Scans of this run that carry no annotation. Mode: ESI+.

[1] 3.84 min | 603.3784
strong (>30%): 215.1268
medium (5-30%): 89.0593 133.0834 180.1022 216.1302 259.1541 303.1773 347.2051 567.3346 568.3400 585.3495 586.3527 603.3781
weak (<5%): 197.1158

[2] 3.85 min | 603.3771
strong (>30%): 215.1266
medium (5-30%): 89.0591 125.0949 180.0999 216.1312 259.1535 303.1794 567.3372 585.3502 603.3767
weak (<5%): 133.0858 347.2012 568.3373 586.3466

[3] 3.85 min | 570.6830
strong (>30%): 89.0588 133.0853 177.1114 221.1381
medium (5-30%): 80.0549 102.0672 117.0908 144.0766 166.0915 188.1026 199.1216 210.1159 222.1425 243.1469

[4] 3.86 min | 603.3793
strong (>30%): 215.1275
medium (5-30%): 133.0857 180.1011 197.1185 216.1296 259.1511 303.1749 347.2039 567.3384 585.3482 601.3303 601.6653 603.3781
weak (<5%): 568.3408

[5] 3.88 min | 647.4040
strong (>30%): 215.1266
medium (5-30%): 133.0857 177.1127 197.1174 216.1312 241.1427 259.1505 303.1793 611.3644 629.3746 647.4058
weak (<5%): 89.0579 347.2063 612.3599

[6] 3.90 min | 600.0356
strong (>30%): 89.0588 133.0847 177.1111 215.1297
medium (5-30%): 144.0765 155.1000 166.0943 199.1256 210.1097 221.1375 243.1529 254.1395 265.1664 585.3349

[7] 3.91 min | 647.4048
strong (>30%): 215.1268
medium (5-30%): 89.0598 197.1167 216.1297 259.1519 303.1805 347.2035 629.3752 630.3795 647.4034
weak (<5%): 241.1421 435.2564 612.3654

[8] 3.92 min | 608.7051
strong (>30%): 89.0600 133.0849 177.1104 180.1024 303.1707
medium (5-30%): 102.0667 124.0768 155.0985 181.1042 199.1237 221.1377 301.1581 484.2448 605.3163

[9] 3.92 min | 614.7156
strong (>30%): 89.0583 133.0858 177.1135 180.1026 221.1379 611.3415
medium (5-30%): 147.0658 166.0891 181.1074 199.1246 303.1751 304.1754 305.1854 613.1869

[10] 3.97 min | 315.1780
strong (>30%): 315.1783
medium (5-30%): 107.0484 121.0996 126.0917 138.0645 171.1188 176.1138 178.0836 198.1305 212.2036 237.0610 256.1407 280.1308 299.1187

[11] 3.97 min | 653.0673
strong (>30%): 89.0612 133.0844 177.1126 651.3659
medium (5-30%): 124.0791 155.0997 168.1086 221.1420 243.1516 301.1443 478.8164 548.5296 613.3648 651.4063

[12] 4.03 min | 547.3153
strong (>30%): 547.3096
medium (5-30%): 87.0429 89.0575 124.0812 133.0842 146.0928 166.0879 177.1110 199.1284 221.1375 299.1736 300.1836 301.1939 545.3164

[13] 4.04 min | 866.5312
strong (>30%): 215.1280 216.1287 866.5366
medium (5-30%): 131.0868 133.0854 153.1016 177.1099 219.1365 259.1510 260.1564 303.1765 344.1754 485.1519 583.3589

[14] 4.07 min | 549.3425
strong (>30%): 547.3073 549.3448
medium (5-30%): 133.0862 199.1324 299.1752 300.1822 301.1931 424.2573 425.2690 426.2729
weak (<5%): 285.1591

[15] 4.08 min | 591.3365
strong (>30%): 591.3312
medium (5-30%): 89.0590 133.0853 155.0982 177.1096 344.1696 345.1775 466.2337 468.2491 589.3002
weak (<5%): 102.0682 299.1338 464.2190 467.2381

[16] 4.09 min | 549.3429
strong (>30%): 199.1328 300.1819 424.2595 547.3136 549.3419
medium (5-30%): 89.0581 133.0842 299.1750 301.1885 302.1967 423.2460 425.2620 426.2726 547.2719

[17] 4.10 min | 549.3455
strong (>30%): 199.1310 299.1763 300.1809 301.1864 424.2601 547.3127 549.3442
medium (5-30%): 114.0638 198.1138 227.1540 243.1590 285.1601 425.2666 426.2776

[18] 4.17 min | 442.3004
strong (>30%): 143.1058
medium (5-30%): 144.1079 425.2735 442.3019
weak (<5%): 134.0881 426.2803

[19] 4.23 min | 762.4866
strong (>30%): 199.1322 762.4864
medium (5-30%): 110.1084 125.0648 144.0945 167.0868 177.1122 180.0989 200.1335 343.1613 562.0217 618.4224 727.4618 758.4017

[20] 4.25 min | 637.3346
strong (>30%): 427.1931 637.3360
medium (5-30%): 133.0856 183.1452 196.1146 222.1111 242.1211 243.1518 259.1435 381.1904 399.2003 609.3376 634.3123 634.3555

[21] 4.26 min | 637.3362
strong (>30%): 259.1442 637.3318
medium (5-30%): 180.0955 183.1492 222.1108 353.2036 381.1959 399.1954 400.1951 410.1688 427.1941 512.2888 540.2904 634.3168

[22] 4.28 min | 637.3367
strong (>30%): 637.3394
medium (5-30%): 89.0583 133.0829 183.1492 206.1076 222.1112 259.1473 297.1265 347.1958 349.2112 410.1757 427.1983 428.1996 635.2669

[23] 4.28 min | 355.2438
strong (>30%): 355.2457
medium (5-30%): 237.1448 353.1508 353.2365
weak (<5%): 102.0908 119.0801 162.1252 163.0304 180.1004 194.1169 279.1170 279.1684 301.1833 329.1968

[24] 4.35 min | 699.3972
strong (>30%): 282.1341 407.2209
medium (5-30%): 174.0913 192.1034 210.1071 264.1223 280.1134 283.1379 347.1971 379.2240 389.2104 405.1955 408.2195

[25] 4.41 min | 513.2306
strong (>30%): 150.0894 439.2967 457.3029 511.3371 513.2368
medium (5-30%): 83.0478 117.0711 133.0841 177.1083 191.1422 373.2894 458.3056 493.3229 497.3239

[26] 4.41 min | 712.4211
strong (>30%): 712.4172
medium (5-30%): 130.0502 133.0904 183.0775 208.1354 222.1865 489.7740 523.3170 544.7549 595.3423 693.3796 709.2953 709.3856 709.4534

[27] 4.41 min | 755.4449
strong (>30%): 755.4407
medium (5-30%): 133.0849 143.1095 177.1109 429.1172 560.2612 684.8715 753.3867
weak (<5%): 190.1140 290.8176 304.1768 751.4720 752.5087 753.4679

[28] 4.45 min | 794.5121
strong (>30%): 143.1063 794.5138
medium (5-30%): 89.0585 101.0582 181.1066 303.1882 350.2129 379.3163 427.7504 441.2589 715.4562 791.2593 791.4113 792.5183

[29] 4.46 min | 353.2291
strong (>30%): 353.2259
medium (5-30%): 83.0850 89.0590 107.0512 129.0695 133.0865 177.0901 193.1809 265.1951 267.1994 333.6949 335.2041 339.2263 351.2205

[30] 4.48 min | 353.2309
strong (>30%): 353.2301
medium (5-30%): 95.0845 118.0894 121.0143 126.0935 151.0955 229.0965 233.1122 246.1082 299.0646 301.0844 321.8412 337.9930 338.2535

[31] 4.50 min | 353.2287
strong (>30%): 353.2295
medium (5-30%): 84.0804 95.0484 126.0285 128.0611 189.0896 211.0331 269.2610 271.1723 271.8837 272.1820 299.0979 337.2393 351.2006

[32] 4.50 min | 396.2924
strong (>30%): 377.2820 378.2840
medium (5-30%): 88.0720 113.0606 157.1009 157.1244 175.1083 203.1070 330.2366 359.2710 360.2493 377.2407 379.2866 396.2880

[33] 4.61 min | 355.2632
strong (>30%): 81.0664 84.0843 137.1064 143.0810 157.0994 159.1180 183.1134 195.9460 213.1662 245.1691 254.1989 259.1692 337.2478 353.2270

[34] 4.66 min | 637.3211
strong (>30%): 345.1435 346.1522
medium (5-30%): 121.1035 134.0890 180.1013 221.1478 239.1218 301.1562 347.1501 464.5046 497.8369 589.3094 635.3113 635.3971

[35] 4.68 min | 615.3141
strong (>30%): 313.1512 615.3210
medium (5-30%): 133.0927 180.1034 202.0827 225.1315 227.1644 325.1545 327.1789 496.5284 598.3525 613.2552 613.3241 613.3854

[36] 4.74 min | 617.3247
strong (>30%): 202.0835 313.1504 617.3309
medium (5-30%): 227.9247 267.9424 314.1551 315.1662 325.1518 327.1681 455.9852 477.9892 540.0084 558.0151 615.3146

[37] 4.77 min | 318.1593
strong (>30%): 180.1021
medium (5-30%): 120.0788 121.1008 166.0925 171.1369 174.0873 206.0466 222.0428 224.0629 240.0527 242.0705 305.1876
weak (<5%): 139.1479 168.0847

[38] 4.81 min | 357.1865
strong (>30%): 357.1881
medium (5-30%): 131.0835 151.1547 180.1057 239.1574 318.1625 341.1927 346.2174 355.1767 355.2332 355.2515
weak (<5%): 162.0926 251.0788 281.1904

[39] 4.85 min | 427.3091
strong (>30%): 171.1375
medium (5-30%): 172.1413 409.2791
weak (<5%): 427.3117

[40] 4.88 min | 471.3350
strong (>30%): 171.1372
medium (5-30%): 172.1409 453.3054
weak (<5%): 454.3085

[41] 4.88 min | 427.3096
strong (>30%): 171.1372
medium (5-30%): 172.1402 409.2780
weak (<5%): 410.2796

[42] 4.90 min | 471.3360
strong (>30%): 171.1373
medium (5-30%): 172.1405 453.3052 454.3104
weak (<5%): 471.3342

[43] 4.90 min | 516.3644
strong (>30%): 171.1373
medium (5-30%): 172.1407 497.3324 514.3589
weak (<5%): 133.0851

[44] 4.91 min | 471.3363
strong (>30%): 171.1373
medium (5-30%): 172.1410 453.3051 454.3085
weak (<5%): 471.3327

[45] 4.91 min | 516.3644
strong (>30%): 171.1374
medium (5-30%): 172.1405 497.3318 498.3361 514.3574
weak (<5%): 89.0586 133.0849

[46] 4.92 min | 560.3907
strong (>30%): 171.1373 558.3854
medium (5-30%): 89.0588 133.0855 172.1411 541.3589 542.3613

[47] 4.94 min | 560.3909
strong (>30%): 171.1372 558.3842
medium (5-30%): 133.0847 172.1405 541.3581 542.3621
weak (<5%): 89.0591

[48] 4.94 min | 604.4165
strong (>30%): 171.1371 602.4103
medium (5-30%): 89.0595 133.0848 172.1409 585.3845
weak (<5%): 586.3881

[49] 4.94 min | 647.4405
strong (>30%): 171.1373
medium (5-30%): 89.0594 133.0852 172.1409 629.4106 647.4409
weak (<5%): 630.4126

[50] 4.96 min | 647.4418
strong (>30%): 171.1376
medium (5-30%): 89.0590 133.0855 172.1411 629.4107 647.4404
weak (<5%): 630.4127

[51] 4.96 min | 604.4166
strong (>30%): 171.1373 602.4108
medium (5-30%): 89.0591 133.0848 172.1405 585.3841
weak (<5%): 586.3877

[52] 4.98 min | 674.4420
strong (>30%): 171.1374
medium (5-30%): 89.0588 133.0852 172.1405 177.1091
weak (<5%): 674.4465

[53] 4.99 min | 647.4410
strong (>30%): 171.1373
medium (5-30%): 89.0589 133.0853 172.1416 629.4118 647.4415
weak (<5%): 630.4115

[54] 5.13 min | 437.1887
strong (>30%): 437.1926
medium (5-30%): 96.0866 171.1379 178.1644 269.1887 277.0068 357.1486 387.0969 391.1429 405.1342 407.1174 412.1160 430.1363
weak (<5%): 320.2986

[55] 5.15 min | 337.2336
strong (>30%): 337.2346
medium (5-30%): 335.1676
weak (<5%): 84.0794 85.0985 95.0807 105.0666 109.0695 135.1147 137.1330 153.0934 263.2016 299.1741 335.2766 335.3196

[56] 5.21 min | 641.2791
strong (>30%): 581.2546 639.2972 641.2827
medium (5-30%): 133.0994 199.1482 255.1955 501.2980 519.2499 521.2349 579.2736 580.2719 605.4308 621.6924 638.2968

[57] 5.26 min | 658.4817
strong (>30%): 117.0898 175.1324
medium (5-30%): 98.9843 99.0824 115.0711 133.0862 185.1540 233.1732 283.1105 291.2135 293.2048 655.3354 656.4647 658.4819

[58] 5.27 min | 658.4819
strong (>30%): 117.0902 175.1335 233.1737
medium (5-30%): 87.0444 118.0935 185.1547 287.1453 291.2190 337.1543 367.2847 595.3243 655.3165 656.3334 658.4769

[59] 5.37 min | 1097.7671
strong (>30%): 357.2783 785.5929
medium (5-30%): 358.2816 375.2894 786.5963 787.6046
weak (<5%): 359.2836

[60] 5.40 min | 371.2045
strong (>30%): 355.2627 371.2040
medium (5-30%): 169.0992 177.1256 319.2437 337.2552
weak (<5%): 105.9901 121.0602 128.0616 207.1401 225.1651 346.2071 356.2630 357.2779

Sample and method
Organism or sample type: Homo sapiens
MS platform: maXis impact HD
Study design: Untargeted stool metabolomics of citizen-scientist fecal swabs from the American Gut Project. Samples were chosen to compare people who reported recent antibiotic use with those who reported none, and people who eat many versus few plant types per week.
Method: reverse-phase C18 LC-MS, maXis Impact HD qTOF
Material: stool (fecal swab)
Extract: 90% ethanol-water
Data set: American Gut Phase 1 - Metabolomics
